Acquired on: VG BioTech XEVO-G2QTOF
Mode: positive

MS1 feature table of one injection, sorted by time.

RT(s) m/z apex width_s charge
50 1134.437 4.9e2 0 -
50 632.647 7.6e2 1 -
50 884.542 4.4e2 2 -
50 800.562 4.2e2 1 -
50 716.618 8.8e2 1 -
50 601.768 7.0e2 1 -
50 880.595 6.3e2 0 -
50 464.727 1.1e3 1 -
50 718.611 6.5e2 1 -
50 1136.449 4.3e2 1 -
50 548.684 4.2e2 2 -
50 249.040 1.1e3 2 -
50 292.935 6.5e2 1 -
50 716.600 5.8e2 1 -
50 601.777 5.1e2 1 -
50 800.590 3.9e2 1 -
50 632.657 1.2e3 1 -
50 349.885 1.1e3 1 -
50 548.695 8.0e2 1 -
50 517.809 7.2e2 1 -
50 466.731 5.9e2 1 -
50 418.729 4.5e2 1 -
50 214.837 9.1e2 2 -
50 382.763 5.4e2 1 -
51 265.924 8.7e2 1 -
51 306.949 6.6e2 1 -
51 583.758 5.2e2 1 -
51 209.957 8.9e2 1 -
51 236.080 4.1e2 1 -
51 343.944 3.9e2 1 -
51 376.103 8.6e2 1 -
51 390.914 7.1e2 1 -
51 210.972 4.6e2 1 -
51 298.812 3.9e2 1 -
51 360.106 1.1e3 1 -
51 386.735 5.0e2 1 -
51 209.961 9.1e2 1 -
51 159.159 5.4e2 1 -
51 209.952 4.9e2 1 -
51 380.062 4.8e2 1 -
51 350.777 4.3e2 1 -
51 348.778 1.1e3 1 -
51 383.840 7.6e2 0 -
51 223.971 6.6e2 1 -
51 189.160 6.0e2 1 -
51 342.107 9.3e2 1 1
51 171.016 8.3e2 1 -
51 167.022 7.0e2 1 -
51 159.164 4.9e2 1 -
51 141.054 5.2e2 1 -
51 486.703 4.1e2 1 -
51 309.058 9.6e2 2 -
51 106.049 7.2e2 1 -
51 132.054 4.2e2 2 -
52 133.060 1.1e3 1 -
52 116.034 9.5e2 2 -
52 171.113 7.5e2 1 -
52 298.995 5.9e2 1 -
52 484.696 4.2e2 1 -
52 306.166 5.8e2 1 -
52 287.142 5.0e2 1 -
52 310.807 4.8e2 1 -
52 241.118 4.6e2 1 -
52 518.212 4.0e2 1 -
52 159.076 1.1e3 2 -
52 125.060 1.1e3 1 -
52 124.075 8.7e2 2 -
52 476.160 5.0e2 2 -
52 88.039 6.1e2 1 -
52 98.060 5.6e2 3 -
52 476.167 4.3e2 1 -
52 176.884 3.9e2 2 -
52 120.065 1.1e3 1 -
52 517.011 6.6e2 2 -
52 307.149 4.8e2 1 -
52 181.069 4.3e2 1 -
52 382.083 7.7e2 1 -
52 235.023 6.8e2 2 -
52 116.070 8.7e2 2 -
52 198.054 7.8e2 2 -
52 186.016 7.4e2 3 -
52 109.026 4.0e2 1 -
53 115.086 6.7e2 1 -
53 394.983 6.2e2 1 -
53 295.115 3.9e2 1 -
53 109.028 4.1e2 2 -
53 357.025 1.0e3 2 -
53 134.081 1.0e3 2 -
53 235.021 6.3e2 1 -
53 298.994 5.2e2 1 -
53 162.113 9.4e2 3 -
53 247.058 4.8e2 1 -
53 98.062 3.9e2 1 -
53 177.061 4.4e2 1 -
53 133.049 4.2e2 1 -
53 247.062 5.4e2 1 -
54 119.090 6.6e2 2 -
54 100.074 4.1e2 1 -
54 455.116 9.3e2 2 -
54 241.893 6.3e2 0 -
54 100.076 4.1e2 2 -
54 125.023 3.9e2 1 -
55 259.899 7.0e2 2 -
55 130.966 6.4e2 2 -
55 247.059 7.3e2 2 -
55 114.972 5.3e2 1 -
55 331.885 4.4e2 2 -
55 353.077 4.8e2 1 -
55 353.086 5.8e2 1 -
55 323.076 5.6e2 2 -
55 307.038 4.6e2 1 -
56 259.126 4.6e2 1 -
56 335.977 4.2e2 1 -
56 102.055 4.6e2 3 -
56 591.988 4.4e2 1 1
56 157.013 5.5e2 2 -
56 429.934 4.9e2 1 -
56 161.091 4.8e2 1 -
56 494.015 5.4e2 2 -
56 85.028 1.1e3 1 -
56 168.065 5.5e2 3 -
56 95.048 5.4e2 1 -
56 251.078 4.4e2 2 -
56 544.130 3.8e2 1 -
56 97.028 1.1e3 3 -
56 225.016 1.1e3 4 -
56 188.111 4.2e2 1 -
56 182.079 3.9e2 1 -
57 186.076 9.2e2 2 -
57 783.225 5.5e2 2 -
57 484.202 4.7e2 3 -
57 202.105 4.5e2 1 -
57 166.087 4.1e2 2 -
57 308.111 4.1e2 1 -
57 646.256 1.1e3 2 1
57 134.045 7.7e2 3 -
57 836.134 7.3e2 2 -
57 783.216 6.5e2 2 -
57 162.112 6.2e2 3 -
57 146.091 5.7e2 2 -
57 558.084 4.6e2 1 -
57 95.049 4.3e2 1 -
57 576.099 7.7e2 3 1
57 264.069 4.6e2 2 -
57 441.099 9.3e2 3 -
57 343.125 8.4e2 3 -
57 69.034 8.3e2 2 -
57 344.137 8.0e2 1 -
57 152.056 7.3e2 2 -
57 302.030 4.8e2 3 -
57 212.102 4.2e2 1 -
57 141.102 4.0e2 1 -
57 686.263 3.9e2 1 -
57 146.044 3.9e2 1 -
57 738.155 1.1e3 1 1
57 109.028 6.7e2 2 -
57 686.248 6.2e2 1 -
57 476.161 5.9e2 2 -
57 289.090 5.5e2 3 -
57 236.151 5.0e2 2 -
57 189.126 4.0e2 1 -
57 274.105 7.2e2 2 -
57 558.092 6.0e2 2 -
57 294.004 4.7e2 1 -
57 273.143 4.0e2 1 -
57 646.263 1.1e3 1 -
57 163.060 1.0e3 2 -
57 256.083 7.8e2 2 -
57 187.000 6.8e2 2 -
57 258.128 6.6e2 2 -
57 201.086 6.0e2 2 -
57 306.004 5.7e2 3 -
57 206.105 5.4e2 1 -
57 128.043 4.8e2 1 -
57 335.072 4.6e2 1 -
57 289.141 4.5e2 1 -
57 133.049 4.3e2 2 -
57 146.050 4.1e2 1 -
57 544.138 4.0e2 1 -
57 168.050 5.9e2 2 -
57 142.086 5.6e2 3 -
57 476.155 4.7e2 1 -
57 267.134 4.0e2 1 -
58 249.123 7.1e2 2 2
58 206.101 6.9e2 1 -
58 99.043 5.5e2 2 -
58 182.083 4.7e2 2 -
58 229.052 4.1e2 1 -
58 115.039 7.4e2 4 -
58 157.015 5.3e2 1 -
58 441.113 4.8e2 2 -
58 326.114 4.2e2 1 -
58 128.068 3.8e2 1 -
58 200.129 3.8e2 3 -
58 150.078 9.0e2 3 -
58 619.211 7.4e2 1 -
58 664.117 6.8e2 2 -
58 558.080 6.3e2 1 -
58 837.133 6.1e2 2 -
58 337.088 5.7e2 1 -
